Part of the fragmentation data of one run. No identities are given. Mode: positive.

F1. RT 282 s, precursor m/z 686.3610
> 33 % at m/z 686.3698.
8–33 % at m/z 384.1098, 618.3052, 619.3127.
≤ 8 % at m/z 142.9636, 173.0972, 255.2287, 263.1628, 268.0603, 283.2524, 341.2144, 349.7635, 354.0961, 367.2177, 376.7628, 383.0839, 385.1044, 410.1539, 421.6691, 441.4342, 452.1770, 544.2673, 556.3099, 600.2941, 617.3077, 620.3260, 668.3703, 669.4536.

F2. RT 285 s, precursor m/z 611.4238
> 33 % at m/z 299.1979, 611.4298.
8–33 % at m/z 300.2010, 335.2197.
≤ 8 % at m/z 336.2252.

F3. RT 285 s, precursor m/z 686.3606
> 33 % at m/z 686.3679.
8–33 % at m/z 384.1058, 618.3043, 619.3058.
≤ 8 % at m/z 272.0839, 341.2116, 385.1036, 544.2693, 600.2958, 601.3004, 620.3156, 668.3652.

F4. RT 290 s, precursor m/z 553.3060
> 33 % at m/z 251.0461, 307.1082, 363.1717, 419.2367, 475.3000.
8–33 % at m/z 147.1159, 225.0417, 308.1117, 364.1746, 420.2390.
≤ 8 % at m/z 79.0240, 223.0599, 252.0509, 269.0611, 299.0650, 476.3085.

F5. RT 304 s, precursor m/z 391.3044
> 33 % at m/z 391.3070.
8–33 % at m/z 79.0194.
≤ 8 % at m/z 81.0014, 85.0443, 95.0151, 97.0426, 103.0602, 105.0133, 107.0519, 108.9916, 117.0497, 121.0178, 123.0482, 145.1043, 149.0983, 150.1082, 161.0946, 165.0336, 192.1138, 245.0576, 250.0436, 264.8997, 313.3338, 363.3291, 368.2761, 389.1693.

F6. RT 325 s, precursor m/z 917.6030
> 33 % at m/z 163.1110, 415.1726, 471.2396, 527.3000.
8–33 % at m/z 107.0458, 149.0586, 205.1247, 219.1745, 267.1210, 309.1401, 415.1352, 416.1783, 472.2459, 528.3101, 581.2437, 619.2737, 637.2944, 675.3558, 693.3517.
≤ 8 % at m/z 220.1775, 245.9305, 259.1715, 413.2742, 563.2213, 583.3735, 638.3065, 731.4091, 790.0007.

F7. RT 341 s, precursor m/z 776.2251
> 33 % at m/z 225.0428, 285.0094, 299.0614, 355.0703, 359.0280, 371.1019.
8–33 % at m/z 73.0454, 91.0575, 149.0443, 167.0549, 223.0643, 226.0440, 281.0461, 286.0079, 300.0624, 301.0585, 356.0682, 360.0292, 372.1033, 373.0865, 429.0915, 445.1177, 503.1130.
≤ 8 % at m/z 283.0281, 297.0832, 303.0192, 357.0697, 430.0926.

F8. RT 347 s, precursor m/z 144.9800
> 33 % at m/z 121.9661.
8–33 % at m/z 90.9400, 121.9398, 131.9599, 143.0734.
≤ 8 % at m/z 99.9346, 105.9463, 144.9775.

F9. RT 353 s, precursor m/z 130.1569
> 33 % at m/z 130.1587.
8–33 % at m/z 116.9736.
≤ 8 % at m/z 115.9558, 118.9481.

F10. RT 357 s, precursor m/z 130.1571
> 33 % at m/z 130.1600.
8–33 % at m/z 103.9449.

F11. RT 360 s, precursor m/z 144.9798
> 33 % at m/z 121.9648.
8–33 % at m/z 80.9358, 85.0201, 107.9652, 131.9618, 144.9773.
≤ 8 % at m/z 108.9483.

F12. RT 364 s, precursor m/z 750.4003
> 33 % at m/z 709.3823, 710.3868.
8–33 % at m/z 693.3513, 711.3824.
≤ 8 % at m/z 694.3542, 712.3840.

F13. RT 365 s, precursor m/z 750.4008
> 33 % at m/z 709.3816, 710.3849.
8–33 % at m/z 693.3517, 711.3828.
≤ 8 % at m/z 694.3577.

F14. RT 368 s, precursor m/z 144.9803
> 33 % at m/z 121.9665.
8–33 % at m/z 121.9420.
≤ 8 % at m/z 98.9477.

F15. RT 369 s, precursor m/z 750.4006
> 33 % at m/z 709.3815, 710.3825.
8–33 % at m/z 693.3486, 711.3800.
≤ 8 % at m/z 487.1801, 694.3501, 695.3459, 712.3840.

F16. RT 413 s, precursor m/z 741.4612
> 33 % at m/z 439.2062, 495.2717, 551.3329, 607.3985, 663.4610, 664.4632.
8–33 % at m/z 327.0807, 383.1436, 440.2088, 496.2732, 552.3398, 608.4017.
≤ 8 % at m/z 147.1180, 251.0474, 384.1449, 665.4691, 685.4377.

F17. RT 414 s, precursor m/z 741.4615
> 33 % at m/z 383.1389, 439.2018, 495.2637, 551.3271, 607.3920, 663.4537, 664.4567.
8–33 % at m/z 251.0454, 327.0778, 440.2029, 496.2680, 552.3270, 608.3923.
≤ 8 % at m/z 147.1136, 307.1084, 384.1440, 497.2683, 665.4583, 685.4308.

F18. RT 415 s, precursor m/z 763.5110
> 33 % at m/z 101.0699, 685.4337.
8–33 % at m/z 102.1270, 686.4443.
≤ 8 % at m/z 687.4523.

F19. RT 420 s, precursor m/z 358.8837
> 33 % at m/z 153.9609, 270.8833, 280.8700, 298.8829.
8–33 % at m/z 108.9791, 141.9220, 151.9791, 152.9553, 154.9616, 156.9484, 163.0696, 163.9557, 169.9577, 170.9630, 178.8931, 192.8873, 209.8772, 228.8975, 234.0152, 237.8528, 254.8914, 272.8910, 288.9030, 289.9045, 299.8839, 304.9014, 313.2016, 316.8918.

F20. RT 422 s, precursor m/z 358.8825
> 33 % at m/z 153.9590, 170.9621, 270.8853, 280.8735, 298.8811.
8–33 % at m/z 121.9371, 122.9414, 152.9529, 155.9522, 156.9439, 162.9427, 165.0211, 166.9371, 167.9369, 185.9483, 193.8815, 211.8920, 239.9002, 254.8541, 281.8623, 289.8952, 290.9673, 316.8849, 317.8749.
≤ 8 % at m/z 120.9175, 163.9584, 165.9547, 242.8961.

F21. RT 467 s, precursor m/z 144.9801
> 33 % at m/z 121.9655.
8–33 % at m/z 98.9518, 131.9610.
≤ 8 % at m/z 80.9398, 103.9569.

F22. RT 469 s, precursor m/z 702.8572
> 33 % at m/z 90.9763, 158.9646, 226.9522.
8–33 % at m/z 294.9404, 362.9286, 430.9160.

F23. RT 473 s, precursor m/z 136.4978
> 33 % at m/z 86.9924, 95.0082, 95.9980, 104.0132.
8–33 % at m/z 77.9861, 86.0019.
≤ 8 % at m/z 76.9968, 87.9934, 116.0052.

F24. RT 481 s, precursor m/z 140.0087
> 33 % at m/z 78.9953, 97.0071, 99.0019, 124.9656.
8–33 % at m/z 80.9919, 90.9919, 101.9928, 117.0212, 127.9461.
≤ 8 % at m/z 76.9673, 87.0009, 93.9745, 94.9763, 95.0981, 100.0064, 103.1172, 103.9764, 104.1320, 106.0037, 112.9532, 119.0143, 123.9728, 125.9708, 128.9993, 136.9717, 137.9473.

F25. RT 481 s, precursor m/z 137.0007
> 33 % at m/z 86.9923, 95.0089, 95.9983, 104.0136.
8–33 % at m/z 77.9864, 86.0027, 116.0053.
≤ 8 % at m/z 76.9967, 87.9969, 96.9982, 118.9483, 125.0084.

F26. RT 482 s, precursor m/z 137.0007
> 33 % at m/z 86.9922, 95.0083, 95.9976, 104.0148.
8–33 % at m/z 77.9875, 86.0026, 97.0026, 116.0050.
≤ 8 % at m/z 73.9832, 99.0070, 102.9516, 125.0107.

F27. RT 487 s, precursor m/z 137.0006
> 33 % at m/z 77.9862, 86.9920, 95.0092, 95.9985, 104.0140.
8–33 % at m/z 86.0034, 99.0063, 116.0067.
≤ 8 % at m/z 87.9987, 97.0030, 118.0008.

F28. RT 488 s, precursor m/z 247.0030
> 33 % at m/z 125.0003, 140.9972, 143.0118, 143.9836, 159.0063, 168.9916, 171.9043, 186.9268, 187.0020.
8–33 % at m/z 90.9013, 153.8943, 168.9170, 189.9162.
≤ 8 % at m/z 108.9142, 109.9776, 125.9715, 126.9266, 171.9804, 204.9355.

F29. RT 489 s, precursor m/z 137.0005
> 33 % at m/z 77.9865, 86.9917, 95.0090, 95.9990, 104.0132.
8–33 % at m/z 86.0033, 97.0043, 125.0095.
≤ 8 % at m/z 72.9436, 76.9979, 87.0762, 87.9299, 88.9945.

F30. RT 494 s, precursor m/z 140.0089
> 33 % at m/z 97.0065, 99.0031.
8–33 % at m/z 78.9954, 80.9928, 108.9918, 109.9668, 117.0193, 119.0140, 124.9645.
≤ 8 % at m/z 79.0205, 81.0197, 86.9928, 90.9818, 97.9744, 105.0094, 106.9517, 108.9506, 109.0095, 110.0009, 115.0181, 118.0143, 129.9677.

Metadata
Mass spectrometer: Maxis II HD Bruker q-TOF
Run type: standard
Project: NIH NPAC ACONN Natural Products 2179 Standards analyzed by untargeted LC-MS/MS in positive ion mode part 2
